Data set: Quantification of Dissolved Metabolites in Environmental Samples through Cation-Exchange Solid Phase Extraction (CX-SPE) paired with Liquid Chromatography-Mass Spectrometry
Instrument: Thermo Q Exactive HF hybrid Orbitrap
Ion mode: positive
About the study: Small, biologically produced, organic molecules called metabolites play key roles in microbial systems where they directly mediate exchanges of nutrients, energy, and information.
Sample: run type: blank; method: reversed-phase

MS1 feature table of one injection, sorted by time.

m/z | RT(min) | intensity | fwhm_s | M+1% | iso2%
281.168 | 10.82 | 8.1e4 | 3 | - | -
420.290 | 10.84 | 1.0e5 | 4 | 34 | -
360.275 | 10.85 | 4.1e5 | 5 | 20 | -
333.106 | 10.85 | 1.1e5 | 3 | - | -
102.092 | 10.87 | 2.1e5 | 3 | - | -
389.112 | 10.87 | 1.9e5 | 3 | 20 | -
332.295 | 10.88 | 1.1e5 | 7 | - | -
267.175 | 10.89 | 1.9e5 | 4 | 25 | -
276.913 | 10.89 | 1.2e5 | 298 | - | -
102.092 | 10.91 | 1.9e5 | 3 | - | -
110.522 | 10.92 | 5.0e5 | 377 | - | -
526.432 | 10.93 | 1.1e5 | 4 | 33 | -
188.564 | 10.93 | 2.9e5 | 7 | - | -
447.347 | 10.93 | 8.4e4 | 3 | - | -
111.021 | 10.94 | 4.4e5 | 15 | - | -
482.406 | 10.94 | 2.4e5 | 4 | 29 | -
103.038 | 10.94 | 1.2e5 | 170 | - | -
438.379 | 10.94 | 4.5e5 | 3 | 25 | -
190.050 | 10.94 | 2.6e5 | 4 | 13 | -
343.097 | 10.94 | 1.1e5 | 3 | 19 | -
205.086 | 10.95 | 2.6e5 | 3 | 16 | -
332.964 | 10.95 | 2.3e5 | 4 | 18 | 15
412.248 | 10.95 | 1.5e5 | 3 | 34 | -
351.100 | 10.95 | 8.8e4 | 3 | - | -
330.170 | 10.95 | 8.3e4 | 3 | - | -
188.563 | 10.96 | 3.5e5 | 6 | - | -
283.263 | 10.97 | 9.1e4 | 3 | - | -
297.243 | 10.97 | 2.2e5 | 7 | 20 | -
394.353 | 10.98 | 5.1e5 | 4 | 24 | -
377.326 | 10.98 | 1.2e5 | 4 | 28 | -
350.327 | 10.99 | 3.1e5 | 4 | 22 | -
269.190 | 10.99 | 1.0e5 | 7 | - | -
329.211 | 11.01 | 9.8e4 | 5 | - | -
124.042 | 11.01 | 9.7e4 | 6 | - | -
279.232 | 11.01 | 1.5e5 | 14 | - | -
388.270 | 11.04 | 2.4e5 | 5 | 21 | -
91.030 | 11.04 | 1.2e5 | 17 | - | -
173.133 | 11.05 | 2.5e5 | 3 | 16 | -
467.222 | 11.05 | 2.3e5 | 3 | 25 | -
255.211 | 11.05 | 2.0e5 | 3 | 19 | -
462.243 | 11.05 | 1.2e5 | 3 | 33 | -
208.622 | 11.05 | 2.1e5 | 3 | 30 | -
231.625 | 11.05 | 2.0e5 | 3 | 28 | -
230.617 | 11.05 | 1.1e5 | 3 | - | -
188.564 | 11.07 | 2.6e5 | 3 | - | -
330.337 | 11.09 | 8.9e4 | 4 | - | -
111.021 | 11.09 | 4.7e5 | 3 | - | -
188.563 | 11.09 | 2.8e5 | 3 | - | -
393.305 | 11.10 | 1.1e5 | 4 | 35 | -
414.304 | 11.11 | 1.1e5 | 8 | 23 | -
91.030 | 11.12 | 1.0e5 | 2 | - | -
111.021 | 11.13 | 4.4e5 | 2 | - | -
102.092 | 11.15 | 2.2e5 | 13 | - | -
212.032 | 11.15 | 8.1e4 | 266 | - | -
124.041 | 11.16 | 1.0e5 | 17 | - | -
408.254 | 11.16 | 3.3e5 | 6 | 25 | -
452.280 | 11.16 | 1.5e5 | 8 | - | -
104.532 | 11.16 | 8.1e4 | 8 | - | -
111.021 | 11.17 | 4.6e5 | 2 | - | -
95.044 | 11.17 | 1.8e5 | 367 | - | -
102.092 | 11.19 | 2.1e5 | 2 | - | -
91.030 | 11.19 | 1.2e5 | 5 | - | -
130.533 | 11.20 | 2.2e5 | 268 | - | -
307.294 | 11.20 | 1.6e5 | 9 | - | -
192.062 | 11.20 | 1.6e5 | 399 | - | -
188.563 | 11.22 | 2.7e5 | 2 | - | -
364.227 | 11.23 | 2.0e5 | 3 | 30 | -
299.258 | 11.25 | 2.8e5 | 6 | 20 | -
111.021 | 11.25 | 4.7e5 | 4 | - | -
301.216 | 11.27 | 1.6e5 | 3 | 22 | -
414.304 | 11.29 | 9.7e4 | 4 | - | -
114.559 | 11.29 | 9.3e4 | 151 | - | -
156.991 | 11.30 | 1.4e5 | 83 | - | -
225.030 | 11.31 | 2.1e5 | 438 | - | -
188.563 | 11.31 | 2.8e5 | 2 | - | -
115.016 | 11.31 | 1.6e5 | 331 | - | -
181.048 | 11.31 | 1.4e5 | 330 | - | -
102.092 | 11.33 | 2.2e5 | 14 | - | -
408.369 | 11.34 | 1.1e5 | 4 | 32 | -
95.050 | 11.34 | 1.8e5 | 7 | - | -
395.241 | 11.34 | 1.3e5 | 4 | 27 | -
188.563 | 11.35 | 2.6e5 | 3 | - | -
124.041 | 11.35 | 8.8e4 | 3 | - | -
209.043 | 11.36 | 2.6e5 | 383 | - | -
95.050 | 11.37 | 1.7e5 | 2 | - | -
320.259 | 11.37 | 1.0e5 | 3 | - | -
303.232 | 11.38 | 3.2e5 | 3 | 26 | -
348.290 | 11.39 | 1.3e5 | 3 | 25 | -
327.253 | 11.39 | 2.8e5 | 4 | 19 | -
247.133 | 11.39 | 1.0e5 | 7 | 28 | -
403.233 | 11.41 | 1.9e5 | 3 | 22 | -
340.264 | 11.42 | 2.1e5 | 3 | 25 | -
111.021 | 11.43 | 4.7e5 | 2 | - | -
102.092 | 11.44 | 1.9e5 | 1 | - | -
140.021 | 11.45 | 4.6e5 | 368 | - | -
188.564 | 11.45 | 2.7e5 | 6 | - | -
116.015 | 11.46 | 1.3e5 | 211 | - | -
111.021 | 11.46 | 4.6e5 | 2 | - | -
124.041 | 11.47 | 9.5e4 | 12 | - | -
102.092 | 11.48 | 2.2e5 | 3 | - | -
95.050 | 11.48 | 1.9e5 | 9 | - | -
188.564 | 11.49 | 2.6e5 | 4 | - | -
331.285 | 11.49 | 8.9e4 | 4 | - | -
226.146 | 11.50 | 2.0e5 | 3 | 31 | -
111.021 | 11.51 | 3.8e5 | 3 | - | -
246.659 | 11.51 | 2.5e5 | 3 | 31 | -
200.008 | 11.51 | 2.5e5 | 394 | - | -
181.014 | 11.52 | 8.5e4 | 3 | - | -
102.092 | 11.55 | 2.0e5 | 5 | - | -
111.021 | 11.56 | 4.7e5 | 5 | - | -
280.264 | 11.56 | 8.5e4 | 3 | - | -
286.942 | 11.57 | 2.1e5 | 375 | - | -
111.021 | 11.57 | 4.9e5 | 5 | - | -
188.563 | 11.57 | 2.2e5 | 2 | - | -
94.546 | 11.58 | 1.3e5 | 5 | - | -
256.264 | 11.60 | 3.7e5 | 3 | 17 | -
114.017 | 11.61 | 2.9e5 | 346 | - | -
102.092 | 11.61 | 2.4e5 | 7 | - | -
124.544 | 11.63 | 4.5e5 | 381 | - | -
123.046 | 11.63 | 3.1e5 | 335 | - | -
209.077 | 11.63 | 9.7e4 | 76 | - | -
285.221 | 11.64 | 2.2e5 | 8 | 28 | -
336.326 | 11.64 | 8.8e4 | 4 | 36 | -
91.030 | 11.65 | 1.3e5 | 28 | - | -
124.041 | 11.65 | 9.2e4 | 8 | - | -
123.551 | 11.66 | 9.6e4 | 132 | - | -
270.279 | 11.70 | 4.4e5 | 3 | 18 | -
181.014 | 11.70 | 9.0e4 | 8 | - | -
476.280 | 11.73 | 9.7e4 | 6 | 24 | -
102.092 | 11.74 | 2.0e5 | 5 | - | -
111.021 | 11.75 | 5.0e5 | 9 | - | -
305.248 | 11.75 | 1.0e5 | 4 | 23 | -
188.564 | 11.75 | 2.6e5 | 17 | - | -
94.546 | 11.76 | 1.2e5 | 10 | - | -
124.041 | 11.77 | 8.6e4 | 10 | - | -
91.030 | 11.77 | 1.3e5 | 20 | - | -
463.131 | 11.80 | 1.1e5 | 3 | - | -
196.017 | 11.81 | 5.1e5 | 376 | - | -
480.158 | 11.81 | 1.2e5 | 3 | - | -
181.014 | 11.81 | 9.3e4 | 8 | - | -
283.263 | 11.84 | 3.6e5 | 4 | 20 | -
124.041 | 11.84 | 9.0e4 | 4 | - | -
265.253 | 11.84 | 8.2e4 | 3 | - | -
95.050 | 11.87 | 1.7e5 | 1 | - | -
181.014 | 11.88 | 8.9e4 | 6 | - | -
111.021 | 11.89 | 4.8e5 | 1 | - | -
403.306 | 11.89 | 1.9e5 | 3 | 25 | -
171.138 | 11.90 | 2.6e5 | 3 | - | -
124.041 | 11.90 | 8.5e4 | 5 | - | -
448.364 | 11.90 | 1.3e5 | 3 | - | -
282.279 | 11.94 | 3.2e5 | 4 | 22 | -
111.021 | 11.95 | 5.2e5 | 14 | - | -
188.563 | 11.95 | 2.2e5 | 3 | - | -
102.092 | 11.96 | 2.0e5 | 14 | - | -
270.279 | 11.96 | 1.4e5 | 5 | 14 | -
94.546 | 11.97 | 1.1e5 | 6 | - | -
193.974 | 11.97 | 9.1e4 | 289 | - | -
188.564 | 11.97 | 2.5e5 | 1 | - | -
95.050 | 11.97 | 1.7e5 | 7 | - | -
352.321 | 11.98 | 1.7e5 | 4 | 25 | -
326.306 | 11.99 | 8.4e4 | 3 | - | -
124.041 | 12.00 | 8.6e4 | 9 | - | -
377.248 | 12.01 | 1.7e5 | 3 | 21 | -
353.121 | 12.03 | 9.2e4 | 3 | - | -
188.564 | 12.03 | 2.6e5 | 10 | - | -
102.092 | 12.03 | 2.1e5 | 3 | - | -
95.050 | 12.03 | 1.5e5 | 9 | - | -
423.243 | 12.05 | 8.5e4 | 3 | 40 | -
451.275 | 12.06 | 1.3e5 | 5 | - | -
406.217 | 12.08 | 4.4e5 | 5 | 33 | 6
91.030 | 12.08 | 1.2e5 | 4 | - | -
181.015 | 12.08 | 9.2e4 | 14 | - | -
102.092 | 12.11 | 2.1e5 | 6 | - | -
356.316 | 12.11 | 1.2e5 | 3 | - | -
260.675 | 12.12 | 3.3e5 | 3 | 32 | -
310.311 | 12.12 | 8.3e4 | 12 | - | -
240.162 | 12.12 | 2.7e5 | 3 | 30 | -
359.316 | 12.12 | 1.5e5 | 3 | 20 | -
443.269 | 12.12 | 1.0e5 | 3 | - | -
367.246 | 12.12 | 8.2e4 | 3 | - | -
124.041 | 12.15 | 8.8e4 | 7 | - | -
91.030 | 12.16 | 1.4e5 | 10 | - | -
479.096 | 12.17 | 1.7e5 | 9 | 41 | -
308.295 | 12.19 | 1.1e5 | 4 | - | -
124.041 | 12.21 | 8.1e4 | 6 | - | -
354.337 | 12.22 | 1.2e5 | 6 | 36 | -
102.092 | 12.22 | 2.0e5 | 5 | - | -
181.014 | 12.23 | 9.4e4 | 4 | - | -
188.564 | 12.25 | 2.3e5 | 9 | - | -
95.050 | 12.25 | 1.4e5 | 8 | - | -
209.987 | 12.25 | 8.4e4 | 384 | - | -
181.014 | 12.26 | 1.0e5 | 3 | - | -
451.275 | 12.26 | 4.3e5 | 3 | 36 | 7
271.275 | 12.26 | 3.7e5 | 3 | 19 | -
423.243 | 12.26 | 1.0e5 | 3 | 43 | -
427.369 | 12.27 | 8.7e4 | 3 | 31 | -
123.545 | 12.28 | 1.3e5 | 274 | - | -
95.050 | 12.30 | 1.4e5 | 6 | - | -
124.041 | 12.33 | 8.7e4 | 13 | - | -
479.096 | 12.34 | 2.2e5 | 4 | - | -
